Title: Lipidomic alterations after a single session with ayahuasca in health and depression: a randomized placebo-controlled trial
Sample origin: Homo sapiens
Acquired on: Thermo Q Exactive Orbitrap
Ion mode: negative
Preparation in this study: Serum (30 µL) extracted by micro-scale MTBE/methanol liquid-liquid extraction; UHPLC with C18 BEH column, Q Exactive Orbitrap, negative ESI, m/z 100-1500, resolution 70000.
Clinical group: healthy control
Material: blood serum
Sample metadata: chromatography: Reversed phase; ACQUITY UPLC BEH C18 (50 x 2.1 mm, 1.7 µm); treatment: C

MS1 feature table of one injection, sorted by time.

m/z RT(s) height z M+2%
389.2904 730 2.5e5 - -
280.9789 730 2.3e5 - -
215.1652 731 4.4e5 - -
313.1750 731 3.3e5 - -
217.0137 731 3.0e5 - -
536.2711 731 2.9e5 - -
297.2073 731 2.7e5 - -
392.1561 731 2.6e5 - -
594.3135 731 2.6e5 - -
515.3225 731 2.5e5 - -
467.3737 731 2.5e5 - -
422.2053 731 2.0e5 - -
239.1288 732 4.7e5 - -
294.1794 732 4.6e5 - -
297.1706 732 2.4e5 - -
256.2001 733 3.3e5 - -
117.0558 733 2.5e5 - -
413.2208 733 5.1e5 - -
309.1737 733 4.7e5 - -
269.1396 733 3.8e5 - -
401.2543 733 3.4e5 - -
135.0452 733 2.5e5 - -
413.2908 733 2.5e5 - -
360.0168 733 2.2e5 - -
353.2155 733 2.2e5 - -
591.3185 733 2.2e5 - -
351.2520 733 2.0e5 - -
503.2862 734 5.1e5 - -
457.2449 734 4.2e5 - -
509.2521 734 3.3e5 - -
257.1761 734 3.2e5 - -
320.1098 734 2.7e5 - -
487.2546 734 2.5e5 - -
452.2141 734 2.3e5 - -
247.1186 734 2.3e5 - -
489.1910 734 2.2e5 - -
178.1237 735 3.8e5 - -
379.1976 735 3.3e5 - -
778.5866 735 2.5e5 - -
391.2335 735 2.5e5 - -
668.6027 735 2.4e5 - -
469.1579 735 2.2e5 - -
591.5720 735 2.2e5 - -
168.0302 735 2.0e5 - -
367.1527 735 4.6e5 - -
533.2960 735 2.8e5 - -
197.1184 736 2.5e5 - -
287.0447 736 1.9e5 - -
343.1400 737 2.8e5 - -
395.1836 737 2.4e5 - -
339.1579 737 2.3e5 - -
357.1560 737 2.9e5 - -
461.2759 737 2.8e5 - -
325.1651 737 2.8e5 - -
277.1293 737 2.7e5 - -
243.1965 737 2.7e5 - -
315.2540 737 2.4e5 - -
311.1870 737 2.1e5 - -
261.1707 737 2.0e5 - -
211.1340 738 4.3e5 - -
473.2389 738 4.3e5 - -
311.1500 738 3.5e5 - -
133.9918 738 3.4e5 - -
523.2556 738 2.9e5 - -
353.2158 738 2.6e5 - -
501.3067 738 2.4e5 - -
172.9580 738 2.2e5 - -
353.3061 739 2.9e5 - -
293.0798 739 2.7e5 - -
355.2125 739 2.2e5 - -
329.2334 740 4.4e5 - -
431.1920 740 2.5e5 - -
209.0672 740 2.5e5 - -
397.1996 740 2.3e5 - -
471.2595 740 3.3e5 - -
475.1751 740 2.7e5 - -
255.0876 740 2.5e5 - -
369.1685 740 2.5e5 - -
427.2338 740 2.5e5 - -
387.2753 740 2.2e5 - -
195.1027 740 2.1e5 - -
473.2821 741 5.0e5 - -
227.0925 741 4.4e5 - -
229.1444 741 4.3e5 - -
330.1644 741 1.8e5 - -
509.3536 742 3.1e5 - -
267.1239 742 2.3e5 - -
282.9807 742 2.3e5 - -
515.3002 742 2.1e5 - -
366.2706 743 5.0e5 - -
313.2386 743 4.7e5 - -
156.9809 743 4.1e5 - -
287.1502 743 3.7e5 - -
397.2237 743 2.7e5 - -
253.1438 743 2.6e5 - -
287.9943 743 2.5e5 - -
547.3115 743 2.2e5 - -
266.1515 743 4.7e5 - -
325.2008 743 4.1e5 - -
159.1026 743 3.1e5 - -
467.3740 743 3.0e5 - -
257.2396 743 2.6e5 - -
211.0976 743 2.6e5 - -
501.2706 743 2.4e5 - -
137.0607 743 2.3e5 - -
160.9738 743 2.1e5 - -
511.3298 743 2.1e5 - -
369.1916 743 2.0e5 - -
552.2669 743 2.0e5 - -
132.9235 743 1.9e5 - -
247.1186 743 1.9e5 - -
173.1182 744 4.7e5 - -
523.2560 744 3.5e5 - -
141.0113 744 2.5e5 - -
203.0926 744 2.5e5 - -
269.1031 744 2.3e5 - -
525.2473 744 2.0e5 - -
261.1707 744 2.0e5 - -
418.2148 745 3.6e5 - -
424.1803 745 2.8e5 - -
615.3236 745 2.7e5 - -
369.2645 745 2.7e5 - -
517.2650 745 2.6e5 - -
413.2544 745 2.1e5 - -
357.1320 745 1.9e5 - -
385.2965 745 1.8e5 - -
408.1897 745 3.6e5 - -
110.9758 745 2.9e5 - -
217.0136 745 2.5e5 - -
485.2758 745 2.4e5 - -
501.3068 745 2.2e5 - -
331.2126 746 2.5e5 - -
766.5385 747 4.5e5 - -
313.2021 747 2.8e5 - -
156.9908 747 2.8e5 - -
383.3167 747 2.6e5 - -
341.2229 747 2.1e5 - -
447.2709 747 2.7e5 - -
383.1438 748 4.2e5 - -
467.2056 748 4.1e5 - -
245.1394 748 3.9e5 - -
184.0979 748 3.0e5 - -
443.2286 748 2.9e5 - -
355.1525 748 2.8e5 - -
385.2596 748 2.6e5 - -
291.1449 748 2.2e5 - -
153.0227 748 2.1e5 - -
411.1791 749 4.4e5 - -
135.0452 749 2.7e5 - -
187.0612 749 2.3e5 - -
399.2752 749 2.2e5 - -
355.2125 749 1.8e5 - -
227.0537 750 2.7e5 - -
282.2521 750 2.4e5 - -
475.2905 750 2.4e5 - -
591.5719 750 2.3e5 - -
591.3182 750 2.1e5 - -
395.3529 750 2.9e5 - -
492.2454 750 2.5e5 - -
203.9827 750 2.4e5 - -
425.3638 750 2.3e5 - -
461.2755 750 2.3e5 - -
359.2439 751 3.2e5 - -
351.2519 751 2.6e5 - -
343.2489 751 2.5e5 - -
325.1060 751 1.8e5 - -
325.2384 752 4.7e5 - -
271.1916 752 4.0e5 - -
381.1684 752 3.7e5 - -
216.9944 752 2.3e5 - -
233.1031 752 2.3e5 - -
415.2702 752 1.7e5 - -
127.0401 753 3.3e5 - -
287.9944 753 2.5e5 - -
267.1238 753 2.5e5 - -
361.0120 753 1.9e5 - -
594.3131 753 2.6e5 - -
186.0310 753 2.3e5 - -
279.1636 753 2.3e5 - -
269.1031 753 2.2e5 - -
343.1400 753 2.2e5 - -
317.1243 754 3.1e5 - -
309.1533 754 2.5e5 - -
425.2759 754 2.1e5 - -
150.0017 754 1.9e5 - -
182.9499 754 1.7e5 - -
296.0655 755 3.8e5 - -
197.0820 755 2.9e5 - -
231.1237 755 2.8e5 - -
423.4209 755 2.6e5 - -
531.3170 755 2.6e5 - -
297.1706 755 2.1e5 - -
406.2712 755 2.1e5 - -
320.1099 755 3.0e5 - -
253.1436 755 2.9e5 - -
118.9183 755 2.6e5 - -
501.2713 755 2.4e5 - -
169.0506 755 2.4e5 - -
483.1732 756 2.5e5 - -
341.1602 756 2.5e5 - -
145.0870 756 2.3e5 - -
447.0350 756 1.8e5 - -
467.3122 757 3.7e5 - -
489.1912 757 2.6e5 - -
166.0874 757 2.6e5 - -
257.2396 757 2.5e5 - -
389.2906 757 2.4e5 - -
455.2057 757 2.1e5 - -
401.1815 757 3.6e5 - -
117.0558 757 2.5e5 - -
431.2650 757 2.3e5 - -
351.2520 757 2.1e5 - -
355.3218 757 1.9e5 - -
419.2651 758 3.2e5 - -
112.0768 758 1.9e5 - -
214.1086 759 2.4e5 - -
496.2402 759 2.4e5 - -
418.2151 760 2.8e5 - -
508.2395 760 2.7e5 - -
315.2540 760 2.4e5 - -
409.1991 760 2.2e5 - -
353.0137 760 1.9e5 - -
225.1497 760 1.8e5 - -
327.1907 760 4.0e5 - -
127.0765 761 4.1e5 - -
203.0298 761 3.6e5 - -
173.0042 761 2.9e5 - -
311.1499 761 2.7e5 - -
131.0713 761 2.4e5 - -
323.1266 762 3.1e5 - -
343.0371 762 3.0e5 - -
323.1688 762 2.2e5 - -
482.2242 762 2.1e5 - -
355.2124 762 2.0e5 - -
153.0226 762 2.0e5 - -
125.9948 763 3.5e5 - -
397.2446 763 2.5e5 - -
253.1076 763 2.5e5 - -
118.9182 763 2.4e5 - -
341.2228 763 2.3e5 - -
203.9827 763 2.1e5 - -
243.1965 763 2.1e5 - -
340.2938 763 2.1e5 - -
302.9988 763 2.1e5 - -
469.2208 763 2.0e5 - -
461.2755 763 1.9e5 - -
536.2711 763 3.3e5 - -
198.1136 763 3.2e5 - -
777.6138 763 2.8e5 - -
409.4048 763 2.2e5 - -
277.1294 763 2.0e5 - -
478.2293 764 2.8e5 - -
355.1529 764 2.7e5 - -
391.1975 764 2.7e5 - -
167.0714 764 2.6e5 - -
165.0668 764 2.5e5 - -
159.9788 764 2.4e5 - -
547.3114 764 2.3e5 - -
397.1998 765 3.0e5 - -
381.1321 765 2.7e5 - -
187.0612 765 2.4e5 - -
380.1570 765 2.2e5 - -
137.0608 765 2.1e5 - -
450.1982 765 4.2e5 - -
392.1563 765 3.4e5 - -
509.2524 765 3.3e5 - -
438.1982 765 3.1e5 - -
361.0123 765 2.7e5 - -
465.1902 765 2.6e5 - -
341.2062 765 2.4e5 - -
464.2136 765 2.4e5 - -
379.1977 765 2.4e5 - -
423.4209 765 2.2e5 - -
481.2210 765 1.8e5 - -
329.2334 766 3.0e5 - -
216.9920 766 2.9e5 - -
323.0904 766 2.7e5 - -
537.4887 766 2.4e5 - -
357.2283 767 3.0e5 - -
297.1351 767 2.7e5 - -
662.5504 767 2.1e5 - -
195.1028 767 1.9e5 - -
395.1660 767 2.6e5 - -
160.9738 767 2.1e5 - -
337.1423 768 4.0e5 - -
355.2854 768 3.4e5 - -
517.3011 768 2.9e5 - -
427.2340 768 2.7e5 - -
385.2233 768 2.5e5 - -
552.2658 768 2.3e5 - -
498.1710 768 1.9e5 - -
141.0114 769 2.4e5 - -
358.9619 769 2.3e5 - -
311.1269 770 3.3e5 - -
321.1112 770 3.1e5 - -
126.9050 770 2.6e5 - -
325.1059 770 2.5e5 - -
339.1578 770 2.8e5 - -
279.1005 771 3.0e5 - -
457.2808 771 2.5e5 - -
453.2265 771 2.2e5 - -
561.2881 771 2.2e5 - -
233.1031 771 1.7e5 - -
396.1462 772 4.7e5 - -
253.1440 772 2.8e5 - -
186.0311 772 2.0e5 - -
264.1604 772 2.0e5 - -
494.2244 772 3.9e5 - -
132.9235 772 3.1e5 - -
561.3262 772 2.9e5 - -
436.1826 772 2.7e5 - -
469.1578 772 2.6e5 - -
425.2761 772 2.6e5 - -
411.1610 772 2.0e5 - -
399.2027 772 1.9e5 - -
480.2453 772 1.9e5 - -
222.9520 773 4.4e5 - -
519.1490 773 4.2e5 - -
369.1276 773 4.2e5 - -
325.1422 773 3.4e5 - -
508.2396 773 3.0e5 - -
438.1982 773 2.8e5 - -
489.2707 773 2.7e5 - -
341.3059 773 2.1e5 - -
465.2260 773 1.9e5 - -
371.2801 773 1.9e5 - -
437.1950 774 4.0e5 - -
375.9956 775 2.5e5 - -
329.1969 775 1.8e5 - -
334.9705 775 3.0e5 - -
395.1479 775 2.7e5 - -
341.1604 775 1.9e5 - -
410.1626 776 4.6e5 - -
269.1760 776 3.2e5 - -
425.1949 776 2.8e5 - -
407.1476 776 2.7e5 - -
525.2472 776 2.5e5 - -
127.0400 776 2.4e5 - -
349.1421 777 4.2e5 - -
335.1267 777 3.5e5 - -
492.2091 777 2.7e5 - -
357.1323 777 2.2e5 - -
469.2211 777 2.1e5 - -
401.2542 777 2.0e5 - -
200.1738 777 2.0e5 - -
343.1396 777 1.9e5 - -
451.2106 778 4.7e5 - -
197.9302 778 4.1e5 - -
232.9120 778 2.3e5 - -
381.2046 778 2.3e5 - -
169.0506 778 2.0e5 - -
361.0119 778 1.6e5 - -
293.0800 778 3.0e5 - -
253.0849 778 2.6e5 - -
320.1099 778 2.1e5 - -
144.1110 778 1.7e5 - -
206.9746 779 4.5e5 - -
295.0954 779 3.6e5 - -
179.9556 779 2.9e5 - -
351.1579 779 2.9e5 - -
283.1188 779 2.2e5 - -
443.2286 779 1.9e5 - -
155.9111 780 3.8e5 - -
200.9047 780 2.8e5 - -
363.1218 780 2.2e5 - -
229.0718 780 1.9e5 - -
159.9789 780 1.8e5 - -
173.0041 780 5.0e5 - -
341.1371 780 4.1e5 - -
395.1838 780 3.7e5 - -
385.1873 780 2.4e5 - -
145.0869 780 2.3e5 - -
367.1342 780 1.8e5 - -
309.1112 781 3.5e5 - -
751.5685 781 3.4e5 - -
424.1795 781 3.3e5 - -
146.8668 781 3.1e5 - -
157.9081 781 2.8e5 - -
377.1730 781 2.5e5 - -
337.1060 781 2.4e5 - -
435.2153 781 2.3e5 - -
453.1901 781 2.2e5 - -
250.9172 781 2.1e5 - -
452.2137 781 2.1e5 - -
415.1740 781 2.0e5 - -
397.3321 781 2.0e5 - -
243.1965 781 1.9e5 - -
173.8857 782 4.7e5 - -
255.0876 782 2.9e5 - -
295.1315 782 2.5e5 - -
247.1185 782 1.9e5 - -
108.9965 782 3.8e5 - -
339.1215 782 2.6e5 - -
335.2359 782 2.6e5 - -
531.2828 782 2.6e5 - -
144.8697 782 2.4e5 - -
455.2053 782 2.3e5 - -
486.3099 782 2.2e5 - -
131.0713 782 2.1e5 - -
401.1817 782 2.1e5 - -
